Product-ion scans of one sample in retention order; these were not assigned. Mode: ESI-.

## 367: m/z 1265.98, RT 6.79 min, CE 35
          m/z (Th) relative abundance
=====================================
           1246.63                  6
           1219.48                 22
           1175.42                 12
           1105.88                100
           1006.18                 25
            730.76                 14

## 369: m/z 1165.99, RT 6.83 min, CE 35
          m/z (Th) relative abundance
=====================================
           1119.46                  6
           1006.12                100

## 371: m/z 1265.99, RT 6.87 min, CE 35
          m/z (Th) relative abundance
=====================================
           1220.67                 87
           1106.16                100
           1086.09                 12

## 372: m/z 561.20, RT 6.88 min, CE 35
          m/z (Th) relative abundance
=====================================
            553.19                 13
            542.75                 17
            541.52                 14
            538.81                 35
            538.11                100
            530.88                 14
            516.33                 46
            515.28                 12
            504.91                 49
            470.88                 11
            446.93                 33
            426.68                 14
            360.56                  9

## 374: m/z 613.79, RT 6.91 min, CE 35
          m/z (Th) relative abundance
=====================================
            591.40                 27
            590.18                 23
            581.28                 73
            568.83                 45
            567.72                100
            555.42                 42
            551.13                 15
            540.21                 10
            524.95                 24
            523.51                 84
            507.88                 62
            306.04                 18

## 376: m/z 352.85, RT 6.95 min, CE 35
          m/z (Th) relative abundance
=====================================
            334.87                  5
            332.75                  1
            308.98                 15
            306.94                  9
            264.91                 13
            262.86                100
            237.08                  2
            218.88                 12
            190.91                 10
            146.80                  1

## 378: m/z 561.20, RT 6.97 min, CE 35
          m/z (Th) relative abundance
=====================================
            551.85                 91
            543.12                100
            519.53                 30
            517.91                 60
            514.80                 39
            472.89                 18
            471.04                 73
            172.94                  9

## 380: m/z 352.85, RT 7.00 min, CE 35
          m/z (Th) relative abundance
=====================================
            344.44                  2
            324.84                  3
            323.06                  4
            308.80                 14
            306.98                  9
            264.90                 13
            262.87                100
            218.95                  3
            190.88                  2
            175.06                  1

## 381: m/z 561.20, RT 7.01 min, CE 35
          m/z (Th) relative abundance
=====================================
            543.76                 32
            542.81                 11
            538.80                 54
            532.89                 19
            530.04                 15
            528.90                 37
            517.72                  8
            516.98                100
            515.84                 34
            514.91                 44
            498.95                 53
            426.75                  5
            407.60                  9

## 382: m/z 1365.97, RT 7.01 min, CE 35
          m/z (Th) relative abundance
=====================================
           1206.10                 60
           1151.20                100

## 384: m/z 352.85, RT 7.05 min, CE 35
          m/z (Th) relative abundance
=====================================
            335.36                  2
            308.82                 10
            307.17                  1
            306.44                  8
            280.32                  2
            264.85                 13
            262.90                100
            218.82                  7
            190.97                  5

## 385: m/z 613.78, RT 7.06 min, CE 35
          m/z (Th) relative abundance
=====================================
            599.74                 45
            595.69                 15
            590.13                 96
            571.35                 36
            567.55                 75
            555.46                 34
            523.79                100
            307.75                 24

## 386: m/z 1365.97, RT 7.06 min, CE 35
          m/z (Th) relative abundance
=====================================
           1106.05                100

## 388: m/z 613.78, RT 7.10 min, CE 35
          m/z (Th) relative abundance
=====================================
            613.76                 15
            604.37                 52
            595.14                 61
            581.69                 27
            569.66                 17
            566.83                 40
            552.62                 11
            523.92                100
            479.56                  7
            470.94                  8
            468.01                  8
            399.73                 10

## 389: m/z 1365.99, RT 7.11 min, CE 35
          m/z (Th) relative abundance
=====================================
           1009.14                100
            987.56                 49

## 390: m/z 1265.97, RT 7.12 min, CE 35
          m/z (Th) relative abundance
=====================================
           1198.42                  8
           1106.05                100
            958.01                  6
            888.51                 16
            675.25                  6
            622.57                  5

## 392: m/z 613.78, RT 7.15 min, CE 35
          m/z (Th) relative abundance
=====================================
            613.64                 34
            606.23                  7
            604.57                100
            598.79                 74
            595.07                 14
            590.43                  9
            583.14                 22
            577.40                 21
            576.13                 10
            569.89                 47
            567.81                 45
            463.85                 54
            463.15                 25
            462.44                 32

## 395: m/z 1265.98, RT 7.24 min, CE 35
          m/z (Th) relative abundance
=====================================
           1122.70                100
           1105.80                 12
           1006.42                 12

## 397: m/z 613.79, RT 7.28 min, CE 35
          m/z (Th) relative abundance
=====================================
            599.82                 64
            596.79                 32
            590.06                100
            577.09                 14
            570.87                 25
            570.06                 12
            567.57                 43
            566.70                 42
            539.75                 20
            523.99                 43
            521.94                 12
            508.29                 18
            479.71                 42
            469.72                 18

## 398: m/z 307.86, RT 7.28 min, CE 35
          m/z (Th) relative abundance
=====================================
            290.00                  6
            263.93                100
            261.21                  5
            235.18                  2

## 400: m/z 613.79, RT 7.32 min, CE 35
          m/z (Th) relative abundance
=====================================
            604.24                 31
            599.49                  7
            596.38                 21
            595.39                 32
            590.61                100
            588.55                 16
            582.70                 21
            582.06                 21
            569.87                 10
            567.34                 80
            307.91                 15

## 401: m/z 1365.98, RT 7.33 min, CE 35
          m/z (Th) relative abundance
=====================================
           1266.21                100

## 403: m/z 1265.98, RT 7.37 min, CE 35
          m/z (Th) relative abundance
=====================================
           1122.90                 27
           1119.34                  7
           1105.89                100
           1006.35                 17

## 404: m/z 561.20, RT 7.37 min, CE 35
          m/z (Th) relative abundance
=====================================
            547.34                 44
            543.89                100
            542.63                 78
            538.20                 95
            516.81                100
            515.00                 89
            499.47                 83
            497.77                 24
            494.52                 66
            486.82                 23
            470.91                 68
            443.87                 76
            415.89                 27
            415.03                 32

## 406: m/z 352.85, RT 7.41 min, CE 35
          m/z (Th) relative abundance
=====================================
            335.94                  3
            308.91                  4
            306.96                  8
            280.89                  2
            264.73                 18
            262.89                100
            234.89                  1
            218.88                 14
            190.99                  6
            166.28                  1
            162.92                  1
            146.78                  2

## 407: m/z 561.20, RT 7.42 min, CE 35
          m/z (Th) relative abundance
=====================================
            551.71                 65
            548.41                 34
            544.84                 23
            542.67                100
            538.37                 74
            537.63                 55
            532.58                 33
            530.83                 32
            523.73                 75
            518.82                 23
            517.36                 25
            516.19                 23
            492.80                 38
            414.89                 36

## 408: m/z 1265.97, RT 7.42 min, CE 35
          m/z (Th) relative abundance
=====================================
           1186.81                 55
           1181.05                 30
           1105.65                 53
            823.60                100
            724.34                 34

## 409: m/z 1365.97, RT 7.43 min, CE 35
          m/z (Th) relative abundance
=====================================
           1206.41                100

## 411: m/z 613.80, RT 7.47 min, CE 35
          m/z (Th) relative abundance
=====================================
            604.39                 10
            590.36                100
            573.06                  7
            570.71                 26
            568.59                 24
            567.93                 16
            545.47                 15
            540.98                  4
            532.33                  7
            526.03                 13

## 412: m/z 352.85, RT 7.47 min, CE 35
          m/z (Th) relative abundance
=====================================
            338.00                  1
            333.77                  1
            324.92                  1
            309.66                  1
            308.93                 20
            306.97                  6
            264.96                 13
            262.87                100
            218.88                  6
            146.75                  2

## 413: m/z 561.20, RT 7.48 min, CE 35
          m/z (Th) relative abundance
=====================================
            551.97                 55
            548.34                 27
            542.68                 73
            538.29                 17
            531.97                 17
            530.37                 52
            516.99                 94
            515.27                 65
            514.66                100
            507.46                 38
            499.79                 17
            498.76                 27
            454.44                 35
            427.01                 23

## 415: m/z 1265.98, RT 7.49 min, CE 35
          m/z (Th) relative abundance
=====================================
           1175.52                100
           1106.10                 86
           1006.22                 65
            724.17                 56

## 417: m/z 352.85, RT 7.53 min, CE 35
          m/z (Th) relative abundance
=====================================
            334.90                  4
            330.32                  3
            316.90                  2
            308.84                 27
            306.97                 16
            291.01                  1
            281.03                  3
            264.87                 25
            262.85                100
            235.08                  3
            219.02                  6
            211.00                  2
            191.00                  2
            146.92                  2

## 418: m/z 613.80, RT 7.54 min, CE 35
          m/z (Th) relative abundance
=====================================
            604.19                 45
            591.17                 15
            590.27                 13
            581.48                 12
            575.21                 43
            569.92                 19
            569.09                 38
            523.74                100
            521.76                 12
            457.88                  6

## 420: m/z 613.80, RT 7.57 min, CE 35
          m/z (Th) relative abundance
=====================================
            599.38                  8
            595.29                  6
            591.15                100
            590.16                 67
            582.56                 36
            570.03                 32
            567.80                 63
            549.10                 18
            467.49                 14
            378.05                 21

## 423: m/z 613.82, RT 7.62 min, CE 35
          m/z (Th) relative abundance
=====================================
            599.62                 14
            595.95                 37
            594.83                 44
            590.67                100
            582.17                 24
            581.45                 62
            568.91                 11
            567.98                 88
            544.92                 11
            523.83                 10
            519.96                 20
            512.88                 20
            310.97                 18

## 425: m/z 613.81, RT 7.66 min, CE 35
          m/z (Th) relative abundance
=====================================
            596.83                 30
            584.84                 20
            582.36                 46
            569.77                 60
            541.03                 38
            523.75                100
            468.06                 28
            423.19                 50

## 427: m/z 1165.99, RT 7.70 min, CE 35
          m/z (Th) relative abundance
=====================================
           1006.05                100
            885.79                  9

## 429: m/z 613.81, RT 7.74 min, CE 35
          m/z (Th) relative abundance
=====================================
            603.24                100
            594.79                 63
            591.38                 26
            590.37                 56
            584.68                 44
            580.79                 16
            567.79                 41
            552.76                 22
            522.18                 16

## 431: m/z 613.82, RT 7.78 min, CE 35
          m/z (Th) relative abundance
=====================================
            603.67                 50
            596.16                  9
            595.55                 14
            591.19                 67
            590.15                100
            582.36                 13
            570.87                 14
            568.30                 18
            551.93                 29
            524.19                  7
            507.95                  7
            496.07                  9
            469.93                 13

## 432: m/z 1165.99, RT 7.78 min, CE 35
          m/z (Th) relative abundance
=====================================
           1006.14                100
            905.74                  6

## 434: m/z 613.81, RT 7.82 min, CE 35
          m/z (Th) relative abundance
=====================================
            613.85                 12
            596.86                  7
            595.88                 13
            595.10                  5
            590.33                 63
            570.46                 31
            569.17                100
            568.04                 38
            552.95                 39
            539.64                  6
            492.43                 11
            308.47                  7

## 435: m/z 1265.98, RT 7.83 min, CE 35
          m/z (Th) relative abundance
=====================================
           1106.32                100
           1006.24                 22

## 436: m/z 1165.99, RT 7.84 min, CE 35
          m/z (Th) relative abundance
=====================================
           1149.18                  2
           1005.99                100
            905.94                  4

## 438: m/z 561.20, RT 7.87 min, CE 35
          m/z (Th) relative abundance
=====================================
            543.86                 11
            542.88                 71
            538.49                 71
            537.86                 80
            531.11                 44
            528.89                 18
            515.71                  8
            514.99                100
            487.89                 24
            470.88                 69
            428.88                 40
            414.95                 10
            211.03                 32

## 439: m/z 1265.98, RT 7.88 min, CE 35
          m/z (Th) relative abundance
=====================================
           1106.03                100
           1006.06                 70

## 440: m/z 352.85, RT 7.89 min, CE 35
          m/z (Th) relative abundance
=====================================
            344.01                  3
            335.17                  3
            322.94                  1
            308.93                 14
            307.01                 21
            264.81                  7
            262.84                100
            234.80                  6
            218.81                  5
            205.93                  2
            195.25                  3
            190.78                 18

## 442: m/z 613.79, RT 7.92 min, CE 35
          m/z (Th) relative abundance
=====================================
            592.95                 21
            590.41                100
            581.14                 46
            567.93                 67
            539.46                 61
            529.59                 60
            523.46                 41
            331.21                 21
            265.13                 15

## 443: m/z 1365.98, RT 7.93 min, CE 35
          m/z (Th) relative abundance
=====================================
            761.62                100

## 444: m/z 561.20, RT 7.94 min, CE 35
          m/z (Th) relative abundance
=====================================
            561.56                 75
            552.42                 43
            551.61                 92
            543.95                 22
            542.83                 17
            540.92                 62
            537.72                 74
            535.65                 74
            532.70                 29
            518.00                 23
            516.95                 54
            515.34                 52
            514.51                 23
            505.29                100

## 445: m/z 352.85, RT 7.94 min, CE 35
          m/z (Th) relative abundance
=====================================
            344.05                  2
            334.98                  5
            329.91                  2
            308.97                 16
            306.80                 17
            280.71                  3
            267.68                  2
            264.91                 13
            262.93                100
            218.88                  8
            190.92                  4
            146.42                  8

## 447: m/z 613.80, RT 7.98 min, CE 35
          m/z (Th) relative abundance
=====================================
            605.00                 11
            590.50                100
            582.30                  5
            577.65                 20
            576.48                  5
            569.87                 17
            567.79                 36
            565.31                 37
            544.12                  4
            523.76                  3
            470.21                  6

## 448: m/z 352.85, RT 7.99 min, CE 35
          m/z (Th) relative abundance
=====================================
            335.06                  2
            321.48                  1
            308.95                 21
            308.00                  4
            307.14                 14
            280.85                  6
            264.95                 15
            262.84                100
            234.70                  1
            225.17                  3
            218.98                 17
            190.77                  3
            162.86                  9

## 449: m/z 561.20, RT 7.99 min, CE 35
          m/z (Th) relative abundance
=====================================
            542.94                100
            541.74                 18
            539.34                 47
            532.56                 44
            531.67                 44
            515.01                 77
            492.66                 13
            471.56                 52
            470.71                 42

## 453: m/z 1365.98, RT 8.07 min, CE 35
          m/z (Th) relative abundance
=====================================
           1345.79                100

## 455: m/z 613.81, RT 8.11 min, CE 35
          m/z (Th) relative abundance
=====================================
            595.72                 21
            590.20                 18
            587.16                 41
            569.98                 19
            567.37                100
            555.84                  9
            523.76                 16
            457.26                 40

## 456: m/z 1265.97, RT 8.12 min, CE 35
          m/z (Th) relative abundance
=====================================
           1181.11                100
           1106.25                 47
           1105.62                 19
            994.67                 12
            899.92                 32

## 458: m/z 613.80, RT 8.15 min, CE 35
          m/z (Th) relative abundance
=====================================
            604.37                 42
            590.75                100
            584.90                 25
            582.40                 23
            581.29                 22
            569.57                 31
            568.79                 19
            568.08                 70
            567.45                 71
            562.72                 20
            556.27                 13
            552.33                 23
            537.02                 34
            523.41                 35

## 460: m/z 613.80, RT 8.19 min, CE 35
          m/z (Th) relative abundance
=====================================
            595.69                 90
            590.14                 20
            588.01                 13
            578.30                 62
            577.63                 32
            569.65                 58
            568.77                 50
            567.83                 34
            552.86                 49
            542.79                 71
            523.88                100
            522.81                 22

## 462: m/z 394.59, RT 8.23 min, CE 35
          m/z (Th) relative abundance
=====================================
            379.99                 95
            376.77                100
            375.91                 44
            364.20                 97
            351.56                 37
            350.46                 83
            348.78                 80
            331.21                 78
            325.99                 41

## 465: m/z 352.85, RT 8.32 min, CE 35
          m/z (Th) relative abundance
=====================================
            335.11                  4
            323.58                  2
            308.67                 10
            307.04                 18
            305.97                  2
            304.89                  4
            293.21                  2
            280.33                  2
            279.15                  4
            264.97                 21
            262.84                100
            256.87                  2
            234.83                  6
            218.72                  7

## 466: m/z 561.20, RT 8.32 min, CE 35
          m/z (Th) relative abundance
=====================================
            551.74                100
            543.80                  6
            542.54                 48
            538.93                 27
            520.48                 77
            514.89                 54
            507.36                 11
            473.86                 15
            472.82                 22
            361.02                 11

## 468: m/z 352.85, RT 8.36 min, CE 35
          m/z (Th) relative abundance
=====================================
            344.69                  3
            334.94                 14
            322.99                  3
            314.81                  2
            309.11                 10
            306.97                 19
            306.33                 10
            294.15                  2
            281.24                  2
            264.89                 13
            262.86                100
            235.02                  2
            218.80                  5
            190.77                 11

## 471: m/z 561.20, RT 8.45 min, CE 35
          m/z (Th) relative abundance
=====================================
            552.67                 56
            547.82                100
            543.99                 11
            538.87                 18
            529.54                100
            515.75                 16
            515.04                 40
            497.70                 20

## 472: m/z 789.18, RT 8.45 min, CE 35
          m/z (Th) relative abundance
=====================================
            771.29                 28
            770.49                 17
            765.61                 12
            760.24                 71
            758.52                 14
            752.37                 23
            742.85                 32
            741.52                 12
            721.75                100
            714.61                  8
            698.83                 27
            686.73                 30
            642.71                 24
            619.81                 10

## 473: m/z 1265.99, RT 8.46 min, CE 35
          m/z (Th) relative abundance
=====================================
           1266.13                 19
           1106.05                100
            379.78                 12

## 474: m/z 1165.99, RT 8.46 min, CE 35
          m/z (Th) relative abundance
=====================================
           1119.22                 28
           1006.56                 27
           1005.91                100
            905.95                 93

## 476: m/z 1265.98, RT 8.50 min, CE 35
          m/z (Th) relative abundance
=====================================
           1105.70                100
           1086.41                 15
           1006.14                 13
            906.55                 10

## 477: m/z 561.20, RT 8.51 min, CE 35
          m/z (Th) relative abundance
=====================================
            546.62                  9
            543.65                 33
            542.89                 46
            542.28                 40
            541.29                  5
            539.60                  6
            537.52                 38
            531.61                  6
            525.30                 11
            515.80                100
            514.98                 82
            471.46                 14
            414.86                  8

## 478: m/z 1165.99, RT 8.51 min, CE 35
          m/z (Th) relative abundance
=====================================
           1119.62                  5
           1097.72                  7
           1006.06                100

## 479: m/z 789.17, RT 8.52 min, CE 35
          m/z (Th) relative abundance
=====================================
            789.09                 12
            775.63                 28
            765.70                100
            742.93                 36
            724.46                 18
            698.99                 26
            657.31                 28
            403.97                 38

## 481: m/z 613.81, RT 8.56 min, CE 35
          m/z (Th) relative abundance
=====================================
            606.45                 34
            604.97                 64
            599.79                 19
            595.73                 65
            595.09                 25
            590.93                100
            575.85                 10
            567.75                 44
            565.47                 35
            553.49                 14
            552.78                 10
            496.28                 44
            469.78                 35

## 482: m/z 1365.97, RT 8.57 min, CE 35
          m/z (Th) relative abundance
=====================================
           1334.64                100
           1205.97                 29

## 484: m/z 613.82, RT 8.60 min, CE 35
          m/z (Th) relative abundance
=====================================
            604.69                 17
            596.86                 53
            595.80                 22
            590.44                 65
            582.00                 19
            569.85                 17
            567.86                 26
            567.01                 17
            562.70                 22
            552.85                 12
            548.86                  5
            525.90                 65
            523.79                100

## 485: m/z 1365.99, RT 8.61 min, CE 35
          m/z (Th) relative abundance
=====================================
           1106.23                100

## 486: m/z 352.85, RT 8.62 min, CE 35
          m/z (Th) relative abundance
=====================================
            343.50                  3
            338.09                  1
            334.90                  4
            325.01                  2
            308.93                 21
            306.93                 23
            280.41                  2
            272.72                  2
            264.78                 22
            262.85                100
            261.15                  6
            218.85                 12
            190.78                 10
            146.99                  2

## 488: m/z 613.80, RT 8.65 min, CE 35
          m/z (Th) relative abundance
=====================================
            605.32                 10
            604.32                 77
            595.27                100
            583.09                  6
            569.08                 13
            568.08                 45
            525.87                  4
            524.00                 12

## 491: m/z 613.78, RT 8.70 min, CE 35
          m/z (Th) relative abundance
=====================================
            604.43                 85
            590.27                 77
            587.12                  6
            584.33                100
            581.86                 17
            576.97                 11
            569.81                 24
            569.13                 60
            567.90                 71
            521.97                 18
            424.25                 30

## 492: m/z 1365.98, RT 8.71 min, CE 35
          m/z (Th) relative abundance
=====================================
           1360.78                100

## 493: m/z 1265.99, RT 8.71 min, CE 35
          m/z (Th) relative abundance
=====================================
           1246.73                 68
           1106.04                100
           1005.56                 10
            832.37                 23
            455.56                 10

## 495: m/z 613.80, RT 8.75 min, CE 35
          m/z (Th) relative abundance
=====================================
            604.80                 58
            599.73                 15
            595.87                100
            585.82                 11
            582.96                 36
            570.73                 45
            569.59                 79
            562.39                 52
            538.05                 28
            467.88                 14

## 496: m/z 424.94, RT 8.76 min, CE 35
          m/z (Th) relative abundance
=====================================
            424.95                 23
            415.41                 85
            407.03                 16
            401.87                 18
            381.28                 11
            380.23                 64
            378.86                100
            357.00                 47

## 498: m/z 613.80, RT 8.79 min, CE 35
          m/z (Th) relative abundance
=====================================
            595.15                 13
            591.25                100
            589.87                 13
            586.42                 27
            577.00                 18
            569.87                 16
            567.77                 24
            552.68                 37
            545.22                 21
            541.86                 20
            523.71                 43
            482.82                 18
            469.26                 18
            458.35                 19

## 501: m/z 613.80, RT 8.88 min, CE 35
          m/z (Th) relative abundance
=====================================
            604.43                 33
            596.78                100
            595.37                 55
            590.88                 13
            581.26                 30
            576.43                 15
            567.96                  7
            436.79                  6
            433.38                 17
            257.16                  9

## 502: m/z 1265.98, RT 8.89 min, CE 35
          m/z (Th) relative abundance
=====================================
           1257.28                  8
           1243.56                 28
           1204.15                 10
           1106.11                100
           1006.00                 15

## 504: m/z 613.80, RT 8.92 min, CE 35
          m/z (Th) relative abundance
=====================================
            596.00                 61
            590.46                 34
            577.76                 32
            575.35                 74
            567.98                 58
            551.92                 65
            502.03                100

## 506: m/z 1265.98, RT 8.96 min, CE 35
          m/z (Th) relative abundance
=====================================
           1105.95                100
           1006.01                  5

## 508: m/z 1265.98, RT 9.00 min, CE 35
          m/z (Th) relative abundance
=====================================
           1172.35                  4
           1106.03                100

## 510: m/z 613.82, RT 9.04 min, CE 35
          m/z (Th) relative abundance
=====================================
            606.62                 10
            599.89                 11
            592.46                  9
            591.36                 15
            568.01                 19
            559.60                100
            541.81                 33
            539.38                  8
            526.25                 17
            523.58                  9
            467.15                  8
            448.12                  6

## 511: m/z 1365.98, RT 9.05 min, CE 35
          m/z (Th) relative abundance
=====================================
           1206.30                100

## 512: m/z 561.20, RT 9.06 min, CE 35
          m/z (Th) relative abundance
=====================================
            543.95                 14
            543.00                100
            538.06                 36
            534.50                 42
            517.80                 98
            516.82                 17
            515.79                 23
            514.89                 31
            499.77                 39
            498.75                 50
            486.66                 48
            471.02                 11
            416.03                 46
            414.89                 12

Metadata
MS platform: LTQ-FT (Thermo Fisher Scientific)
Run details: a blank or control run
Data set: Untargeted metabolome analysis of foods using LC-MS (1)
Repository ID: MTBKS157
